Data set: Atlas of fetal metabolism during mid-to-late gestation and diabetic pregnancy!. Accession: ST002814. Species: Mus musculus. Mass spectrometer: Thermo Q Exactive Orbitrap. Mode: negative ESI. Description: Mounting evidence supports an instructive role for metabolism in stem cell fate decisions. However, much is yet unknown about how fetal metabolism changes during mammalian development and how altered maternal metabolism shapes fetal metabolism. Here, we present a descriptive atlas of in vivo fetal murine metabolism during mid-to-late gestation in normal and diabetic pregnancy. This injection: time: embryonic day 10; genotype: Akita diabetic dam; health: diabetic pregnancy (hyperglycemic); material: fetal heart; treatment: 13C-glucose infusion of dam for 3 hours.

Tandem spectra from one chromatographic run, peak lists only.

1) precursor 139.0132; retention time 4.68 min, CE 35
67.029:84 95.023:999

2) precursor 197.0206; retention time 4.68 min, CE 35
61.987:66 78.957:41 80.973:999

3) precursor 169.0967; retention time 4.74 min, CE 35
68.013:45 71.013:58 99.043:51 118.940:51 125.034:65 125.096:452 126.029:278 127.014:38 140.070:43 142.122:57 169.097:999

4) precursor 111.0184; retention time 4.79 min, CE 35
59.996:16 67.029:95 68.013:35 68.024:41 111.018:999

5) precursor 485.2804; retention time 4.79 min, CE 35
53.919:18 53.921:44 61.987:45 86.033:17 143.039:22 266.281:21 327.241:23 475.892:32 485.280:999

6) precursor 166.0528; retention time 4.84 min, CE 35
68.994:50 79.956:340 80.964:31 166.053:999

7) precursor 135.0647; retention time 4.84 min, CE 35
55.017:63 63.961:105 65.997:69 69.033:99 71.012:90 85.028:148 87.044:999 91.029:47 92.024:64 109.941:223 135.064:147

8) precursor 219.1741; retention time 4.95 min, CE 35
219.087:14 219.131:9 219.174:999 219.249:8 219.272:5

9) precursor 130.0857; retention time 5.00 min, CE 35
59.024:36 86.059:34 112.039:25 130.086:999

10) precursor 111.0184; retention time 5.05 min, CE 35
68.994:999 69.033:82 70.028:95 85.028:74

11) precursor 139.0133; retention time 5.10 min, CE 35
67.029:83 95.023:999

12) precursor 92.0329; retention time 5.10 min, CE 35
73.010:12 74.009:6 74.022:34 75.989:10 90.017:13 92.033:999

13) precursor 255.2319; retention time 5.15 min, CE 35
236.984:8 255.232:999

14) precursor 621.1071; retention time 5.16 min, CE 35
62.963:57 199.036:999

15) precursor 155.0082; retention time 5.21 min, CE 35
59.984:98 78.943:109 113.034:206 113.059:999

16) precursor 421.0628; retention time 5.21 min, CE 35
62.963:150 199.036:999

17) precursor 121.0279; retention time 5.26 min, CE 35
74.888:14 87.892:16 93.033:65 115.963:14 121.028:999

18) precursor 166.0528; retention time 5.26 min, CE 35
68.994:54 79.956:369 80.964:33 166.053:999

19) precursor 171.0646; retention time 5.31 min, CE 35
50.067:80 58.028:103 73.028:124 78.957:130 87.007:94 111.007:95 111.055:371 111.080:155 115.961:97 120.966:156 127.050:100 127.112:115 129.090:999 130.048:114 154.945:161 154.958:124 155.044:215 155.070:108

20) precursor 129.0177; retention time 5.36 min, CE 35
57.033:454 58.992:999 67.017:852 68.994:953 71.012:62 85.028:332 86.060:140 111.043:77 112.039:94 129.018:129

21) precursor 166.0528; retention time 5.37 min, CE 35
68.994:76 71.012:60 81.952:999 81.960:127 82.959:105 125.095:72 131.092:61 144.911:66 153.005:95

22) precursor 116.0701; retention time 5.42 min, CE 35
59.984:5 60.992:10 72.044:31 73.028:19 74.023:7 98.023:55 99.007:7 116.070:999

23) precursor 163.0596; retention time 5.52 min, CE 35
57.033:43 59.012:95 69.033:48 71.012:296 73.028:69 83.012:87 85.028:176 89.023:90 96.964:110 101.023:999 113.022:297 117.054:70 119.024:114 120.044:95 131.033:83 145.051:47 152.909:46 163.060:631

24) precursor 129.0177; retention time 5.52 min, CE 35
59.024:356 69.033:219 70.029:428 87.044:999 88.039:765 94.877:266 102.018:628

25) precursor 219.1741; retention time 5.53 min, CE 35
116.016:11 219.174:999

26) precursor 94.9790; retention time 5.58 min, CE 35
76.968:999 94.979:754

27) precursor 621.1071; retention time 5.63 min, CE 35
62.963:51 199.036:999

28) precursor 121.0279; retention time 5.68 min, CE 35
53.968:11 69.952:12 93.033:77 121.028:999

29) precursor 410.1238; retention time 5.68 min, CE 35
62.963:199 199.036:999

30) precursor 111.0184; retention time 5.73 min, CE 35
62.978:104 67.029:999 111.018:719

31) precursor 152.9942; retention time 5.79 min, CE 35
62.963:673 68.013:47 78.957:63 80.973:973 84.008:167 111.018:999 111.080:63 112.002:78 112.014:77 136.998:62 137.982:182

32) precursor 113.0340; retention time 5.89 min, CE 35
62.929:68 66.033:467 68.994:999 85.028:81 86.023:221 113.034:142

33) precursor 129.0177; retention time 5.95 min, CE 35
57.033:241 58.992:977 67.017:531 68.994:999 85.028:318 86.023:49 129.018:64

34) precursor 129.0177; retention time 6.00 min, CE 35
59.012:75 59.024:47 70.028:488 72.007:138 72.992:133 74.023:46 85.064:85 86.023:92 87.044:138 88.039:999 102.018:361 113.023:43 114.018:657

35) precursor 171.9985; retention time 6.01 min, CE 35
58.028:100 71.012:110 73.028:71 83.049:71 87.007:132 98.954:120 99.008:78 111.019:118 111.044:127 111.055:137 111.080:399 127.111:68 129.054:231 129.091:424 131.081:125 137.958:65 154.946:999

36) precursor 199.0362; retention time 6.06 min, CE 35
62.963:946 80.973:263 128.995:52 199.036:999

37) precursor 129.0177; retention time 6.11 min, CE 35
58.028:91 71.012:88 86.031:132 86.060:119 87.043:130 88.039:999

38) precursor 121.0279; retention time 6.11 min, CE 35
93.007:15 93.033:73 108.020:17 121.028:999

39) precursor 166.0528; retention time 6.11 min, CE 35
68.994:56 79.956:371 80.964:36 166.053:999

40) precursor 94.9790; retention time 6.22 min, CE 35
76.968:999 94.979:783

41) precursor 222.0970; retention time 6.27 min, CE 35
57.033:101 59.012:98 59.984:87 60.992:999 71.012:123 73.028:343 83.013:51 87.007:57 101.023:335 130.049:109 178.014:42

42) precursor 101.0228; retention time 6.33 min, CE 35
56.994:999 57.033:42 60.992:491 99.041:44

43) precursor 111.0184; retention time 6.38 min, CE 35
80.964:929 93.009:138 111.018:999

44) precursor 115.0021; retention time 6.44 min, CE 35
71.012:999 115.002:99

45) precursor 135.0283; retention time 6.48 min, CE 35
59.012:62 71.012:41 72.992:159 75.007:999 89.023:93 117.018:54 135.028:682

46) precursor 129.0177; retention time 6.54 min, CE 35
59.012:226 70.028:397 72.991:241 73.028:210 85.028:279 85.064:242 86.023:256 87.032:189 87.044:758 88.039:792 94.923:362 114.018:999

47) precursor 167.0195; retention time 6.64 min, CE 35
68.994:154 78.957:35 79.956:30 96.019:92 124.014:544 132.866:42 142.024:31 167.019:999

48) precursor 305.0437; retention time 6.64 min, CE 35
74.023:111 92.926:67 94.923:999 99.055:71 128.034:210 143.045:360 156.085:44 160.006:145 166.053:43 166.069:63 179.044:53 196.063:67 210.087:43 226.054:105

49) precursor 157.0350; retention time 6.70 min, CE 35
59.024:41 61.987:50 71.024:116 97.003:999 113.060:160 114.029:852 157.035:69

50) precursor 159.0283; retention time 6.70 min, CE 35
71.012:160 72.007:295 74.023:262 87.007:707 88.039:403 97.064:412 99.007:223 115.075:999 116.049:512 116.889:160 130.040:173

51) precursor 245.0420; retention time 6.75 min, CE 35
78.957:335 89.023:42 101.023:73 116.070:76 119.033:65 152.994:999 171.005:502 245.042:488

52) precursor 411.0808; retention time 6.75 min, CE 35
62.963:406 80.973:90 329.100:165 347.110:999 375.060:70 393.071:445

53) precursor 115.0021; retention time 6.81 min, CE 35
72.008:680 73.028:391 74.023:999 99.007:40

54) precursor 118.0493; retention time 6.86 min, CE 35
72.008:935 74.023:999 118.049:396

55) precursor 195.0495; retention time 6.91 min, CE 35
59.012:110 71.012:84 72.992:66 75.007:999 85.028:52 87.007:102 89.023:174 99.007:49 129.018:218 141.018:41 159.028:45 160.840:57 177.039:283 195.050:749

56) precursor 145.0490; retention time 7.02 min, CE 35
59.012:141 74.023:150 75.007:236 80.992:108 85.028:371 87.007:999 101.023:94 104.034:703 111.030:158 129.018:214 140.004:118

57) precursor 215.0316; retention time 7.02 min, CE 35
82.956:437 89.023:999 119.034:457 187.883:522

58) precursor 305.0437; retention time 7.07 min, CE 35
58.028:59 74.023:211 86.023:98 90.001:54 92.926:67 94.923:819 99.055:150 124.006:107 128.034:497 141.065:70 143.044:999 146.045:58 160.006:189 167.045:93 179.045:147 181.060:63 196.064:73 210.087:148

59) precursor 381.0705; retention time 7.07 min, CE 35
62.963:358 80.973:91 124.006:68 299.089:123 317.099:999 345.050:59 363.060:369

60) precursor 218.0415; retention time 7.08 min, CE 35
53.224:579 56.520:601 66.869:587 67.311:666 74.142:601 74.658:587 76.507:591 81.662:567 90.158:628 91.242:999 146.082:815 201.022:798
